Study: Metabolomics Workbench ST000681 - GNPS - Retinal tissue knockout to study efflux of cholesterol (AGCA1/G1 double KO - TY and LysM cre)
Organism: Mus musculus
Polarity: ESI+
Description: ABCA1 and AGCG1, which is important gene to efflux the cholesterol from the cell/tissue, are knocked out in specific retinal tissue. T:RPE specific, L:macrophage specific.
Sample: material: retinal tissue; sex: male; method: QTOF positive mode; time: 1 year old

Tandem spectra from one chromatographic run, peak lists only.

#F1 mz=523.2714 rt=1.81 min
#,m/e,Rel. Int.
1,492.3448,100
2,523.2686,11
3,433.2735,8
4,436.1736,6
5,59.0623,5
6,184.0728,3
7,480.3340,3
8,229.0025,3
9,163.0144,2
10,435.1674,1
11,492.2317,1
12,363.1715,1

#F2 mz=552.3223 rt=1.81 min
#,m/e,Rel. Int.
1,492.3442,100
2,538.3507,41
3,184.0717,37
4,523.3574,22
5,523.2742,19
6,552.3218,17
7,433.2719,8
8,88.1124,6
9,436.1704,6
10,259.0145,4
11,465.1743,3
12,441.1808,3
13,492.2509,3
14,480.3151,2

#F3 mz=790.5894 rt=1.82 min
#,m/e,Rel. Int.
1,746.5634,100
2,790.5895,54
3,547.3350,16
4,635.4109,10
5,619.4415,5
6,591.3571,5
7,133.0851,4
8,177.1121,4
9,729.5284,1
10,492.3490,1
11,773.5566,1
12,503.3064,1
13,221.1362,1

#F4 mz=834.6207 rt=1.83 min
#,m/e,Rel. Int.
1,790.5896,100
2,746.5624,98
3,547.3352,13
4,591.3553,10
5,635.4139,9
6,619.4362,5
7,177.1118,2
8,133.0848,2
9,729.5441,2
10,790.3896,1
11,221.1388,1
12,773.5691,1
13,309.1950,1

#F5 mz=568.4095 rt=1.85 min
#,m/e,Rel. Int.
1,510.3550,100
2,184.0731,19
3,568.4084,12
4,492.3448,7
5,104.1076,1
6,327.2891,1

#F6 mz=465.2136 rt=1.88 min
#,m/e,Rel. Int.
1,235.1483,100
2,331.1530,56
3,119.0871,40
4,220.1263,24
5,223.1457,22
6,131.0847,18
7,237.1581,18
8,313.1312,14
9,197.0748,12
10,259.0057,10
11,59.0649,9
12,299.1269,8
13,225.0733,7
14,213.0476,7

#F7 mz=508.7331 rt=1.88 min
#,m/e,Rel. Int.
1,235.1491,100
2,331.1461,37
3,220.1263,28
4,237.1653,26
5,223.1467,18
6,465.2254,18
7,225.0691,15
8,259.0123,15
9,465.1956,14
10,299.1158,11
11,131.0857,9
12,147.0420,9
13,465.3061,9
14,313.1409,8

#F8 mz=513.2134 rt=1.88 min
#,m/e,Rel. Int.
1,457.1504,100
2,513.2085,54
3,184.0732,17
4,235.1480,16
5,186.0766,12
6,185.0772,11
7,331.1468,9
8,495.3510,7
9,220.1272,4
10,237.1637,4
11,455.7042,3
12,187.0808,3
13,104.1068,3
14,299.1215,3

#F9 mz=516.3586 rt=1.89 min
#,m/e,Rel. Int.
1,516.3621,100
2,513.3625,87
3,457.1516,83
4,457.2911,28
5,513.2152,26
6,184.0737,8
7,495.3519,6
8,186.0781,6
9,185.0761,5
10,235.1476,4
11,327.2856,3
12,331.1476,3
13,104.1065,3
14,413.2730,2

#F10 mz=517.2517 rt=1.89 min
#,m/e,Rel. Int.
1,457.2906,100
2,513.3638,92
3,457.1506,76
4,513.2123,30
5,458.2965,26
6,119.0864,14
7,413.2625,13
8,327.2904,10
9,495.3431,8
10,179.0296,6
11,59.0627,4
12,465.3412,4
13,184.0737,4
14,499.3021,3

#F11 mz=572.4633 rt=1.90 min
#,m/e,Rel. Int.
1,572.4624,100
2,516.3638,24
3,517.3652,17
4,373.2336,16
5,372.2307,13
6,457.2906,10
7,457.1523,9
8,513.3652,8
9,133.0856,8
10,458.2928,5
11,371.2284,5
12,555.4404,5
13,517.2620,5
14,513.2056,3

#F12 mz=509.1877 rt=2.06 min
#,m/e,Rel. Int.
1,433.1548,100
2,509.1854,37
3,377.0904,19
4,223.0511,12
5,321.0285,12
6,453.1214,9
7,335.1769,7
8,279.1143,7
9,244.9979,6
10,271.2062,5
11,147.1160,5
12,241.0617,4
13,215.1428,4
14,397.0603,3

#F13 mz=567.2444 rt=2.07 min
#,m/e,Rel. Int.
1,547.2692,100
2,547.3588,25
3,567.2366,19
4,59.0630,6
5,547.1432,3
6,433.1570,3
7,509.1903,3

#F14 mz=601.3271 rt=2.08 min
#,m/e,Rel. Int.
1,547.2670,100
2,601.3244,80
3,567.2374,42
4,71.0619,25
5,547.3616,22
6,547.1415,3
7,567.4476,3
8,509.1876,3
9,433.1499,2
10,567.3716,2
11,526.2361,2
12,567.4843,2
13,507.2481,1
14,533.2725,1

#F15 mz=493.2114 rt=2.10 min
#,m/e,Rel. Int.
1,433.1550,100
2,377.0909,20
3,335.1778,16
4,321.0293,9
5,279.1152,8
6,223.0515,6
7,271.2037,6
8,215.1421,3
9,329.2461,2
10,493.2133,2
11,244.9976,2
12,147.1169,1
13,243.1747,1
14,159.0803,1

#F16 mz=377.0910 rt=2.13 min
#,m/e,Rel. Int.
1,377.0921,100
2,195.1231,43
3,147.0198,43
4,321.0307,38
5,165.0283,21
6,292.9839,16
7,133.0821,12
8,175.0164,10
9,177.1144,10
10,133.0930,8
11,274.9810,7
12,89.0581,7
13,223.0543,6
14,279.1089,5

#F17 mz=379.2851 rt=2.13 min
#,m/e,Rel. Int.
1,377.0895,100
2,379.2874,52
3,250.0851,38
4,321.0268,36
5,195.1226,36
6,232.0740,33
7,147.0181,25
8,377.3165,21
9,165.0301,16
10,292.9875,15
11,377.2670,14
12,223.0496,10
13,269.2422,9
14,287.2365,9

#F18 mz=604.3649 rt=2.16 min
#,m/e,Rel. Int.
1,576.3232,100
2,569.2281,50
3,604.3609,45
4,553.2567,29
5,531.2726,19
6,74.0976,11
7,263.1246,3
8,119.0853,2
9,397.2023,2
10,133.0650,2

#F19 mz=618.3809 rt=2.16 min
#,m/e,Rel. Int.
1,618.3788,100
2,88.1126,23
3,576.3251,15
4,604.3625,11
5,569.2272,8
6,553.2582,4
7,531.2719,4
8,616.4116,1

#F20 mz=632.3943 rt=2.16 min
#,m/e,Rel. Int.
1,618.3776,100
2,632.3938,37
3,102.1276,15
4,576.3265,6
5,604.3654,4
6,569.2348,3
7,531.2734,3
8,101.1075,2

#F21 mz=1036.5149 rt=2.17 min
#,m/e,Rel. Int.
1,716.5525,100
2,531.2740,93
3,548.2995,49
4,1036.5205,32
5,618.3754,19
6,503.3058,18
7,632.3922,12
8,397.2009,6
9,119.0843,4
10,411.1798,3
11,699.5264,2
12,177.1117,2
13,307.1159,2
14,133.0852,2

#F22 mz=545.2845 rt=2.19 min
#,m/e,Rel. Int.
1,511.1996,100
2,443.3339,92
3,455.1393,31
4,511.3611,26
5,545.2922,25
6,386.3981,12
7,430.4262,12
8,59.0624,5
9,184.0720,5
10,443.2538,2
11,430.3823,2
12,487.2287,1
13,185.0763,1
14,493.3417,1

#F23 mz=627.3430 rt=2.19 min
#,m/e,Rel. Int.
1,511.2017,100
2,443.3367,71
3,545.2956,69
4,627.3494,34
5,455.1336,33
6,511.3627,29
7,545.4045,17
8,430.4285,16
9,97.0750,12
10,386.3964,7
11,487.2332,5
12,569.2253,5
13,139.1217,4
14,610.2514,3

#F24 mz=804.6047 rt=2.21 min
#,m/e,Rel. Int.
1,693.4556,100
2,672.5266,81
3,804.5992,53
4,573.4191,18
5,459.2789,10
6,651.4409,10
7,591.3664,3
8,591.4317,3
9,655.4992,2
10,633.4391,2
11,274.2714,2
12,377.1979,2
13,133.0847,1
14,787.5806,1

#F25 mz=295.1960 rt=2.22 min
#,m/e,Rel. Int.
1,149.0228,100
2,295.1978,30
3,133.0668,8
4,56.9667,5
5,189.1254,4
6,205.1738,2
7,209.0824,2
8,173.1308,2
9,191.0709,2
10,171.1185,1
11,71.9531,1
12,145.0965,1
13,119.0879,1
14,123.0839,1

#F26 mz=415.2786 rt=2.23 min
#,m/e,Rel. Int.
1,401.2663,100
2,313.2042,70
3,331.2155,38
4,415.2792,36
5,377.3257,29
6,195.1229,19
7,394.3523,16
8,355.2188,15
9,295.1937,15
10,301.1407,14
11,119.0845,12
12,373.2291,10
13,301.2126,9
14,355.2484,6

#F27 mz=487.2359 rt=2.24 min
#,m/e,Rel. Int.
1,428.3724,100
2,435.3749,14
3,313.2077,10
4,415.2126,8
5,435.3091,7
6,435.1729,7
7,401.2681,7
8,415.2808,7
9,331.2153,6
10,432.2379,5
11,235.1131,4
12,369.2990,4
13,281.0682,4
14,432.3901,3

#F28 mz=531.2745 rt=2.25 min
#,m/e,Rel. Int.
1,531.2755,100
2,119.0852,99
3,428.3716,69
4,133.0633,23
5,487.3609,19
6,487.2151,13
7,415.2126,10
8,487.2391,9
9,435.3743,9
10,263.1290,8
11,397.2033,7
12,411.1780,7
13,235.1104,5
14,307.1170,5

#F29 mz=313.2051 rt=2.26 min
#,m/e,Rel. Int.
1,149.0233,100
2,91.0539,62
3,289.2732,42
4,313.2089,31
5,205.0860,27
6,306.3026,26
7,283.1098,11
8,283.2589,9
9,283.2724,9
10,251.2314,9
11,295.2018,8
12,121.0330,5
13,306.2673,5
14,306.2471,5

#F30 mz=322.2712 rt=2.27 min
#,m/e,Rel. Int.
1,322.2696,100
2,149.0225,86
3,313.2050,46
4,289.2763,24
5,313.1511,23
6,205.0835,21
7,283.2619,17
8,313.2520,11
9,306.2753,9
10,313.2799,7
11,283.1508,6
12,283.1799,6
13,305.2632,5
14,115.0753,5
